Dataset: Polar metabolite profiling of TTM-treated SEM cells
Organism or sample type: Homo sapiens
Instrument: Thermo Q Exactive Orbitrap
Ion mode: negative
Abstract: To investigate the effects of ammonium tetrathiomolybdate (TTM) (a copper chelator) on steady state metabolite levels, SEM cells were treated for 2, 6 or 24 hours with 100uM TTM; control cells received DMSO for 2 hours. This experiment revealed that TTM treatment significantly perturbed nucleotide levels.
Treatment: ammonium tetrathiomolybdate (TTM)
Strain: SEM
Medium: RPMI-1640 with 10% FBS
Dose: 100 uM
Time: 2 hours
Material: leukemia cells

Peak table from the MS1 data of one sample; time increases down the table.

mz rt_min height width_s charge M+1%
861.616 2.08 1.9e5 10 - -
457.052 2.10 1.6e6 15 1 19
197.996 2.10 8.7e5 16 - -
393.980 2.10 5.8e5 22 - -
226.013 2.10 2.9e5 15 - -
344.026 2.10 2.6e5 17 - -
221.045 2.12 8.6e5 23 - -
201.113 2.12 6.9e5 22 - -
180.030 2.12 6.4e5 64 - -
257.981 2.12 5.3e5 7 - -
413.063 2.12 3.0e5 14 - -
257.102 2.12 2.5e5 37 - -
214.017 2.12 2.4e5 21 - -
289.931 2.12 2.3e5 17 - -
243.123 2.12 2.3e5 30 - -
259.082 2.12 2.1e5 14 - -
229.108 2.12 2.0e5 24 - -
228.095 2.12 1.9e5 14 - -
209.045 2.14 5.7e5 21 - -
261.097 2.14 4.0e5 20 - -
245.102 2.14 3.9e5 20 - -
199.993 2.14 3.8e5 10 - -
238.127 2.14 2.5e5 42 - -
128.010 2.14 2.3e5 55 - -
281.150 2.14 2.2e5 33 - -
299.040 2.16 1.6e6 16 - -
129.092 2.16 1.4e6 51 1 11
224.056 2.16 7.0e5 71 - -
203.092 2.16 6.5e5 25 - -
312.054 2.16 4.6e5 21 - -
199.097 2.16 4.3e5 44 - -
231.087 2.16 4.2e5 13 - -
295.897 2.16 3.3e5 12 - -
154.947 2.16 2.7e5 28 - -
229.071 2.16 2.1e5 32 - -
167.057 2.16 2.0e5 52 - -
225.113 2.16 1.9e5 32 - -
122.007 2.20 2.5e6 7 - -
175.097 2.20 3.6e5 16 - -
449.048 2.20 2.3e5 21 - -
529.996 2.22 7.0e5 12 - -
213.113 2.22 4.6e5 21 - -
243.087 2.22 4.4e5 37 - -
561.969 2.22 3.7e5 16 - -
153.022 2.22 2.5e5 20 - -
149.000 2.22 2.4e5 8 - -
149.993 2.22 2.3e5 10 - -
197.081 2.22 2.2e5 65 - -
648.982 2.24 1.7e6 21 1 23
187.097 2.24 8.3e5 36 - -
297.025 2.24 7.5e5 14 - -
213.076 2.24 2.9e5 54 - -
171.102 2.26 1.4e6 51 - -
207.012 2.26 2.8e5 12 - -
200.002 2.26 2.2e5 17 - -
199.982 2.26 2.1e5 49 - -
115.076 2.28 2.5e6 29 1 7
126.995 2.28 1.9e6 21 - -
106.041 2.28 1.1e6 12 - -
199.009 2.28 3.8e5 10 - -
91.030 2.28 3.1e5 64 - -
623.980 2.28 2.4e5 10 - -
379.026 2.28 2.3e5 13 - -
102.056 2.28 2.1e5 72 - -
362.993 2.28 2.1e5 52 - -
281.150 2.28 2.0e5 10 - -
151.993 2.28 2.0e5 9 - -
141.982 2.29 1.7e6 19 - -
125.987 2.29 1.4e6 21 - -
208.025 2.29 6.0e5 45 - -
183.102 2.29 5.8e5 38 - -
71.890 2.29 3.6e5 17 - -
526.164 2.29 3.2e5 10 - -
334.050 2.29 2.2e5 21 - -
220.146 2.29 2.1e5 34 - -
295.121 2.29 2.0e5 7 - -
239.055 2.31 1.8e6 24 1 15
212.019 2.31 5.1e5 35 - -
143.979 2.31 4.9e5 16 - -
246.034 2.31 2.5e5 46 - -
193.025 2.31 2.5e5 9 - -
285.218 2.31 2.3e5 23 - -
71.889 2.31 2.1e5 21 - -
378.973 2.31 2.0e5 9 - -
834.623 2.31 2.0e5 37 - -
152.035 2.33 1.5e6 47 - -
128.992 2.33 6.1e5 23 - -
127.985 2.33 5.5e5 16 - -
199.061 2.33 3.7e5 43 - -
167.048 2.33 3.6e5 21 - -
422.957 2.33 2.1e5 12 - -
155.071 2.35 5.1e5 27 - -
215.092 2.35 2.1e5 54 - -
118.904 2.37 1.0e6 21 - -
116.907 2.37 9.7e5 19 - -
129.055 2.37 8.5e5 60 - -
140.035 2.37 7.3e5 43 - -
127.999 2.37 2.3e5 12 - -
169.087 2.39 6.2e5 50 - -
160.897 2.39 3.8e5 17 - -
